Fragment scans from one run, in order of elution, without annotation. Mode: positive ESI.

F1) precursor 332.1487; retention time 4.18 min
WEAK (below 15%): 105.0285, 150.0594 | STRONG (above 15% of base peak): 149.0562

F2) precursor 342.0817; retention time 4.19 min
WEAK (below 15%): 150.0590, 281.0301 | STRONG (above 15% of base peak): 105.0281, 149.0555, 163.0714, 238.9968, 265.0132, 283.0255, 284.0289, 342.0806

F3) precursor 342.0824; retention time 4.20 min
WEAK (below 15%): 150.0602, 220.9906, 238.9984, 284.0281, 342.0812 | STRONG (above 15% of base peak): 105.0287, 149.0565, 163.0724, 265.0143, 283.0256

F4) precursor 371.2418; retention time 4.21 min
WEAK (below 15%): 83.0828, 125.0912, 127.1078, 150.0569, 171.0944, 172.0993, 189.1103, 227.1256 | STRONG (above 15% of base peak): 149.0558, 371.2426

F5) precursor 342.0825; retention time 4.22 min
WEAK (below 15%): 150.0562, 239.0022, 265.9878, 325.2502, 340.1857 | STRONG (above 15% of base peak): 105.0308, 149.0550, 163.0702, 283.0256, 284.0173

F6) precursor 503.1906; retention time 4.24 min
WEAK (below 15%): 150.0590, 293.1014, 337.1257, 501.2824, 501.3321 | STRONG (above 15% of base peak): 149.0557, 193.0844

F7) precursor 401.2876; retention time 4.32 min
WEAK (below 15%): 149.0530, 185.1500, 193.1534, 197.1144, 227.1357, 285.1293, 399.0790, 399.2484, 399.3227 | STRONG (above 15% of base peak): 401.2870

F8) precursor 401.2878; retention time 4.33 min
WEAK (below 15%): 99.0392, 149.0552, 163.0764, 247.1088, 283.2901, 345.1455, 346.1146, 385.2786, 399.2927 | STRONG (above 15% of base peak): 401.2869

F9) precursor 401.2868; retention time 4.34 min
WEAK (below 15%): 105.0306, 149.0578, 345.1455, 399.2930 | STRONG (above 15% of base peak): 401.2875

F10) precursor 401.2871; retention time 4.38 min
WEAK (below 15%): 297.2966, 399.3591 | STRONG (above 15% of base peak): 296.2941, 401.2867

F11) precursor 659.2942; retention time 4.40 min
WEAK (below 15%): 347.1811, 657.3834 | STRONG (above 15% of base peak): 337.1046, 345.1790, 346.1836

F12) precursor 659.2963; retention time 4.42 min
WEAK (below 15%): 337.1066, 347.1630, 656.3961, 657.3511, 657.3925 | STRONG (above 15% of base peak): 345.1793, 346.1849

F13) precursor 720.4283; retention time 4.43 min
WEAK (below 15%): 133.0832, 304.1765, 314.1694, 337.2348, 375.1922, 717.4552 | STRONG (above 15% of base peak): 717.4170, 717.9494, 718.4464, 720.4304

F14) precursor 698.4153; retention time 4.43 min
WEAK (below 15%): 89.0537, 102.0661, 177.1069, 227.1277, 351.2535, 381.2273, 695.9285 | STRONG (above 15% of base peak): 695.4066, 696.4258, 698.4124

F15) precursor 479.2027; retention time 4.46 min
WEAK (below 15%): 161.1294, 254.2135, 433.3302, 441.3051, 441.3362, 442.3683, 462.3078, 476.2616, 477.2879 | STRONG (above 15% of base peak): 479.2037

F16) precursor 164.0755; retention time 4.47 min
WEAK (below 15%): 106.0323 | STRONG (above 15% of base peak): 105.0279, 164.0757

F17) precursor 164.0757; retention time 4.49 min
WEAK (below 15%): 106.0322 | STRONG (above 15% of base peak): 105.0286, 164.0754

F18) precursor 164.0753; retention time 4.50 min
WEAK (below 15%): 106.0308 | STRONG (above 15% of base peak): 105.0287, 164.0744

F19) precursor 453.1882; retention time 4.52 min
WEAK (below 15%): 145.1174, 155.0670, 163.1255, 217.1002, 317.1924, 397.3130, 435.2849, 451.2634, 451.2961 | STRONG (above 15% of base peak): 453.1882

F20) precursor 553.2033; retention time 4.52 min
WEAK (below 15%): 89.0549, 133.0804, 193.0826, 333.0981, 550.6530, 551.3201, 551.5654, 551.6591 | STRONG (above 15% of base peak): 149.0550, 553.2042

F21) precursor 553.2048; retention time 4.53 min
WEAK (below 15%): 89.0537, 133.0824, 149.0553, 333.0931, 334.0973, 431.1685, 551.3174, 551.5696, 551.6550 | STRONG (above 15% of base peak): 553.2052

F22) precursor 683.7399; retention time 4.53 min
WEAK (below 15%): 133.0816, 166.0869, 177.1100, 338.1085, 365.1330, 366.1395, 681.3922 | STRONG (above 15% of base peak): 681.7435, 682.0823, 683.7356

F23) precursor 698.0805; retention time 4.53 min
WEAK (below 15%): 101.0550, 133.0823, 166.0866, 177.1083, 221.1371, 247.2037, 291.2302, 696.0682 | STRONG (above 15% of base peak): 696.4222, 698.0788

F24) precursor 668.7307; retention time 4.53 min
WEAK (below 15%): 89.0540, 133.0818, 166.0876, 177.1095, 210.1143, 247.2044, 254.1396, 666.7159 | STRONG (above 15% of base peak): 667.0643, 668.7257

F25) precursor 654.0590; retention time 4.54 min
STRONG (above 15% of base peak): 89.0541, 133.0819, 144.0737, 166.0889, 177.1102, 188.1016, 210.1166, 221.1370, 652.0455, 652.3962

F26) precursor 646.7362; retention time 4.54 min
STRONG (above 15% of base peak): 87.0384, 89.0534, 124.0764, 133.0816, 155.0960, 165.0885, 177.1092, 221.1360, 247.2039, 265.1631

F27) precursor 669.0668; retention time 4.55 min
WEAK (below 15%): 89.0545, 166.0889, 177.1099, 188.0996, 661.3994, 666.7205 | STRONG (above 15% of base peak): 133.0816, 667.0534, 667.4097, 669.0585

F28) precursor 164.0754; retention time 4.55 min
WEAK (below 15%): 106.0318 | STRONG (above 15% of base peak): 105.0283, 164.0754

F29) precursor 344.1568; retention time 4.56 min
WEAK (below 15%): 105.0282, 164.0757 | STRONG (above 15% of base peak): 163.0723

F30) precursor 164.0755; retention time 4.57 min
WEAK (below 15%): 106.0316 | STRONG (above 15% of base peak): 105.0283, 164.0755

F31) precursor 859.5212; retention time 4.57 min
WEAK (below 15%): 89.0536, 133.0813, 177.1093, 221.1376, 291.2306, 826.5080, 856.5040, 857.0323, 857.5345 | STRONG (above 15% of base peak): 859.5123

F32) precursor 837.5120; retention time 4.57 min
WEAK (below 15%): 89.0542, 133.0820, 177.1092, 221.1369, 265.1625, 291.2301, 834.4875, 835.0205, 835.5228 | STRONG (above 15% of base peak): 837.4998

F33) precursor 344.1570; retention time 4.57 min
WEAK (below 15%): 105.0283, 164.0755 | STRONG (above 15% of base peak): 163.0723

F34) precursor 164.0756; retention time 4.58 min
WEAK (below 15%): 106.0319 | STRONG (above 15% of base peak): 105.0283, 164.0759

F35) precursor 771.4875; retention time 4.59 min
STRONG (above 15% of base peak): 89.0535, 133.0817, 155.0956, 177.1096, 221.1364, 243.1509, 291.2313, 768.4487, 768.9724, 769.4790

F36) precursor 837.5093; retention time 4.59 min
WEAK (below 15%): 89.0537, 133.0814, 177.1093, 221.1370, 291.2296, 804.9958, 834.4919, 835.0174, 835.5209 | STRONG (above 15% of base peak): 837.5009

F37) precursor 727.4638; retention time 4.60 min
STRONG (above 15% of base peak): 89.0537, 133.0821, 177.1096, 199.1227, 221.1372, 243.1497, 247.2051, 265.1628, 291.2303, 724.9469

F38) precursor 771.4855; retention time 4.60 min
STRONG (above 15% of base peak): 89.0537, 133.0819, 177.1099, 221.1371, 265.1626, 291.2318, 768.4534, 768.9751, 769.4794, 769.9839

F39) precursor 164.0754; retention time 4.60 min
WEAK (below 15%): 106.0327 | STRONG (above 15% of base peak): 105.0283, 164.0760

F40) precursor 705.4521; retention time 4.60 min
WEAK (below 15%): 133.0821, 177.1097 | STRONG (above 15% of base peak): 365.1359, 366.1391

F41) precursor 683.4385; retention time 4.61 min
STRONG (above 15% of base peak): 89.0537, 133.0819, 155.0966, 177.1103, 199.1236, 221.1366, 243.1507, 265.1636, 291.2312, 680.3994

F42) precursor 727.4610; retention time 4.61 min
STRONG (above 15% of base peak): 89.0539, 133.0819, 177.1099, 221.1378, 243.1497, 265.1642, 291.2319, 724.4266, 724.9453, 725.4557

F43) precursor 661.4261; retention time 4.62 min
STRONG (above 15% of base peak): 89.0541, 133.0817, 155.0957, 177.1097, 199.1234, 221.1370, 243.1499, 247.2046, 265.1626, 291.2313

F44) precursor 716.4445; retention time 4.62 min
STRONG (above 15% of base peak): 89.0541, 133.0819, 166.0880, 177.1100, 188.1005, 210.1153, 232.1295, 247.2035, 291.2312, 716.4434

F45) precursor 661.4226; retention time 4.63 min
STRONG (above 15% of base peak): 89.0537, 133.0820, 177.1096, 199.1235, 221.1369, 243.1505, 265.1633, 291.2315, 658.9138, 659.4177

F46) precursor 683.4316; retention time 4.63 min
STRONG (above 15% of base peak): 89.0533, 133.0817, 177.1096, 199.1227, 221.1373, 243.1505, 291.2317, 680.3993, 680.9226, 681.4278

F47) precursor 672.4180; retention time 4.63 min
STRONG (above 15% of base peak): 89.0541, 133.0818, 166.0869, 177.1097, 188.1008, 210.1148, 232.1289, 254.1416, 291.2315, 672.4180

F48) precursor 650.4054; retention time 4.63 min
STRONG (above 15% of base peak): 89.0536, 133.0814, 166.0870, 177.1084, 188.1013, 210.1151, 232.1299, 247.2046, 291.2304, 451.2307

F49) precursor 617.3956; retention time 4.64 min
STRONG (above 15% of base peak): 89.0539, 133.0819, 155.0962, 177.1097, 199.1236, 221.1378, 243.1503, 291.2311, 614.8837, 615.3912

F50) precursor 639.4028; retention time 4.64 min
STRONG (above 15% of base peak): 89.0542, 133.0816, 177.1099, 199.1239, 221.1370, 243.1506, 291.2312, 636.3745, 636.9025, 637.4020

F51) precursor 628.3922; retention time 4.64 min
STRONG (above 15% of base peak): 89.0548, 133.0820, 144.0741, 166.0877, 177.1097, 188.1007, 210.1149, 232.1281, 247.2036, 291.2314

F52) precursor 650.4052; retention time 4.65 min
STRONG (above 15% of base peak): 89.0533, 133.0819, 166.0872, 177.1088, 188.1021, 232.1293, 254.1411, 291.2306, 451.2321, 650.4062

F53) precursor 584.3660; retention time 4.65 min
STRONG (above 15% of base peak): 89.0535, 133.0820, 166.0869, 177.1089, 188.1014, 210.1142, 232.1279, 254.1417, 291.2294, 581.3327

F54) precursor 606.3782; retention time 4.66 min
STRONG (above 15% of base peak): 89.0540, 133.0819, 144.0730, 166.0886, 177.1090, 188.1010, 210.1137, 232.1292, 291.2308, 451.2303

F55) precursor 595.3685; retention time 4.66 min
STRONG (above 15% of base peak): 89.0533, 133.0818, 155.0958, 177.1091, 199.1233, 221.1377, 291.2318, 592.3483, 592.8715, 593.3768

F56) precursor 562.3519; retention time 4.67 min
STRONG (above 15% of base peak): 89.0543, 133.0813, 166.0869, 177.1089, 188.0999, 210.1142, 232.1288, 254.1414, 291.2300, 451.2303

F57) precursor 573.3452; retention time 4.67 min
WEAK (below 15%): 89.0541, 133.0812, 155.0966, 177.1088, 221.1387, 291.2315, 570.3337, 570.8580, 571.3645 | STRONG (above 15% of base peak): 573.3430

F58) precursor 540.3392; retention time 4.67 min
STRONG (above 15% of base peak): 89.0538, 133.0815, 144.0719, 166.0869, 177.1090, 188.1005, 210.1133, 247.2022, 291.2290, 451.2294

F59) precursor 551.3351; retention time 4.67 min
WEAK (below 15%): 89.0536, 121.0597, 133.0815, 177.1092, 199.1228, 221.1375, 548.3192, 548.8248, 549.3476 | STRONG (above 15% of base peak): 551.3293

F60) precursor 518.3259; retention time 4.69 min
STRONG (above 15% of base peak): 85.0941, 89.0535, 133.0826, 165.0856, 166.0872, 177.1093, 188.1017, 210.1145, 247.2020, 407.2015

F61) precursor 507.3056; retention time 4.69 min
WEAK (below 15%): 85.0957, 89.0542, 121.0599, 133.0815, 155.0963, 165.0869, 177.1090, 504.2951, 504.7974 | STRONG (above 15% of base peak): 507.3037

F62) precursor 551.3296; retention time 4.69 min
WEAK (below 15%): 89.0538, 133.0814, 177.1100, 199.1227, 221.1369, 473.3433, 548.3192, 548.8278, 549.3365 | STRONG (above 15% of base peak): 551.3292

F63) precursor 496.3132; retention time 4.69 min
STRONG (above 15% of base peak): 89.0534, 133.0816, 165.0883, 177.1091, 188.1029, 210.1118, 247.2066, 291.2312, 407.2053, 451.2300

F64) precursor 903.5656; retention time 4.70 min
WEAK (below 15%): 817.4528, 899.6127, 900.6158, 901.5458 | STRONG (above 15% of base peak): 903.5651

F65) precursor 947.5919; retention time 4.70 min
WEAK (below 15%): 861.4866, 943.6399, 944.6338, 945.5812 | STRONG (above 15% of base peak): 947.5903

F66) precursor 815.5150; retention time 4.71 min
WEAK (below 15%): 133.0821, 177.1079, 729.4055, 811.5566, 812.5657, 813.4903 | STRONG (above 15% of base peak): 815.5128

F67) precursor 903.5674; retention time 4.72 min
WEAK (below 15%): 133.0826, 899.6144, 900.6006, 901.5624 | STRONG (above 15% of base peak): 903.5659

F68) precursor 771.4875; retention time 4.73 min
WEAK (below 15%): 133.0805, 144.0725, 177.1098, 685.3801, 767.5295, 768.5325, 769.3617, 769.4725 | STRONG (above 15% of base peak): 771.4858

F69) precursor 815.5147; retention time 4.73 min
WEAK (below 15%): 89.0550, 133.0842, 517.3837, 729.3997, 811.5572, 812.4911, 812.5534, 813.3817, 813.5021 | STRONG (above 15% of base peak): 815.5129

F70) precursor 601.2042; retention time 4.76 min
WEAK (below 15%): 133.0818, 177.1103, 221.1362, 233.0768, 381.0938, 382.1017, 479.1742, 597.3851, 598.3943 | STRONG (above 15% of base peak): 601.2047

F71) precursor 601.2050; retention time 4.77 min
WEAK (below 15%): 89.0537, 177.1092, 221.1373, 233.0780, 381.0938, 382.1021, 479.1658, 480.1688, 598.3898 | STRONG (above 15% of base peak): 601.2045

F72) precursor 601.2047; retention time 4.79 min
WEAK (below 15%): 89.0532, 133.0852, 177.1111, 233.0766, 381.0932, 382.0969, 479.1669, 480.1720, 598.4656 | STRONG (above 15% of base peak): 601.2040

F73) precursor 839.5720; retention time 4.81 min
WEAK (below 15%): 835.5247, 835.6208, 836.6169, 837.5493 | STRONG (above 15% of base peak): 839.5698

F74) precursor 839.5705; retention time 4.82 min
WEAK (below 15%): 133.0815, 835.6183, 836.6191, 837.5014, 837.5509 | STRONG (above 15% of base peak): 839.5691

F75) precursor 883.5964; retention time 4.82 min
WEAK (below 15%): 177.1156, 879.6449, 880.5896, 880.6506, 881.5878 | STRONG (above 15% of base peak): 883.5958

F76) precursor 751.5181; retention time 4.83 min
WEAK (below 15%): 133.0808, 748.5711, 749.5048 | STRONG (above 15% of base peak): 751.5175

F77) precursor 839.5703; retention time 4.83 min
WEAK (below 15%): 835.6152, 836.6207, 837.5558 | STRONG (above 15% of base peak): 839.5701

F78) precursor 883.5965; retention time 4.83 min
WEAK (below 15%): 115.0710, 879.6427, 880.6412 | STRONG (above 15% of base peak): 883.5963

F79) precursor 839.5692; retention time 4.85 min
WEAK (below 15%): 835.6154, 836.6201, 837.5538 | STRONG (above 15% of base peak): 839.5693

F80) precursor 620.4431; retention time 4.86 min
WEAK (below 15%): 477.9854, 540.0057, 617.4238, 618.4260 | STRONG (above 15% of base peak): 620.4420

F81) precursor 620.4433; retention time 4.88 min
WEAK (below 15%): 540.0059, 617.4225 | STRONG (above 15% of base peak): 620.4423

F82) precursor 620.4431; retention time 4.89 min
WEAK (below 15%): 540.0055, 617.4219 | STRONG (above 15% of base peak): 620.4423

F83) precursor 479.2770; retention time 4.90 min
WEAK (below 15%): 237.0150 | STRONG (above 15% of base peak): 136.9951, 193.0598, 219.0037, 275.0678, 293.0784, 349.1415, 405.2038, 423.2141, 479.2780

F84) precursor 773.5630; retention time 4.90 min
WEAK (below 15%): 183.2088, 271.2607, 309.1887, 591.3555 | STRONG (above 15% of base peak): 89.0541, 133.0815, 177.1094, 221.1363, 315.2895, 773.5624

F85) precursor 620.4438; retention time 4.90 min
STRONG (above 15% of base peak): 619.4396, 620.4431

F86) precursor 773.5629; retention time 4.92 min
WEAK (below 15%): 265.1626, 271.2635, 591.3556 | STRONG (above 15% of base peak): 89.0531, 133.0821, 177.1093, 183.2088, 221.1364, 315.2892, 773.5621

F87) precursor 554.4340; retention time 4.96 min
WEAK (below 15%): 85.0953 | STRONG (above 15% of base peak): 89.0537, 133.0819, 177.1091, 183.2079, 221.1361, 271.2628, 315.2880, 371.2277, 554.4345

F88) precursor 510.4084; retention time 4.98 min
WEAK (below 15%): 85.0952, 113.1269, 271.2630, 315.2882 | STRONG (above 15% of base peak): 89.0541, 133.0814, 177.1094, 183.2087, 327.2006, 510.4093

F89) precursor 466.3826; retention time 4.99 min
WEAK (below 15%): 85.0952, 99.1124, 271.2643, 284.1782 | STRONG (above 15% of base peak): 89.0539, 133.0817, 177.1091, 183.2075, 283.1743, 466.3818

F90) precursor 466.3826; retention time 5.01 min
WEAK (below 15%): 99.1106, 195.1211 | STRONG (above 15% of base peak): 85.0944, 89.0537, 133.0818, 177.1092, 183.2086, 283.1737, 284.1773, 466.3835

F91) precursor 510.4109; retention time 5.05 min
WEAK (below 15%): 99.1106, 221.1359, 271.2618, 315.2889 | STRONG (above 15% of base peak): 89.0536, 133.0818, 177.1100, 183.2083, 327.2000, 510.4089

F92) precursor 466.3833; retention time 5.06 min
WEAK (below 15%): 85.0943, 99.1111, 239.1452, 284.1770 | STRONG (above 15% of base peak): 89.0538, 133.0820, 177.1085, 183.2090, 283.1744, 466.3811

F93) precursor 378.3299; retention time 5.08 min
WEAK (below 15%): 85.0950, 107.0646, 151.0932, 177.1081, 183.2077, 196.1236 | STRONG (above 15% of base peak): 89.0538, 133.0819, 195.1203, 378.3284

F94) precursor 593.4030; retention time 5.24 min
WEAK (below 15%): 393.3523, 413.3715, 429.3730 | STRONG (above 15% of base peak): 411.3615, 412.3647, 590.4328, 591.4315, 593.4001

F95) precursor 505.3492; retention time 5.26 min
WEAK (below 15%): 503.3368, 503.3831 | STRONG (above 15% of base peak): 502.3790, 505.3497

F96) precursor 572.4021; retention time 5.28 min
STRONG (above 15% of base peak): 81.0238, 117.0853, 157.0970, 175.1295, 186.1211, 233.1710, 244.1652, 569.3531, 569.3976, 569.8599

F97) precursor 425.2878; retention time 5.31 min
WEAK (below 15%): 180.9866, 407.3025, 409.3148, 423.3042 | STRONG (above 15% of base peak): 425.2882

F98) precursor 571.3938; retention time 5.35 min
WEAK (below 15%): 186.1205, 243.1551, 244.1660, 329.1912, 568.3707 | STRONG (above 15% of base peak): 81.0280, 115.0699, 117.0866, 185.1152, 569.4014

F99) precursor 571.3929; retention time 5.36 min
STRONG (above 15% of base peak): 115.0723, 117.0877, 156.0899, 175.1316, 185.1124, 231.1537, 243.1622, 568.3571, 568.4031, 569.4018

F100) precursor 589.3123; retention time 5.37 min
WEAK (below 15%): 233.1682, 379.2058, 411.3590, 586.3845 | STRONG (above 15% of base peak): 117.0872, 175.1323, 586.4406, 587.3295, 587.4175, 589.3104

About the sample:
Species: Homo sapiens
Acquired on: maXis
Clinical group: healthy
Material: skin
Data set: DrugMetabolism
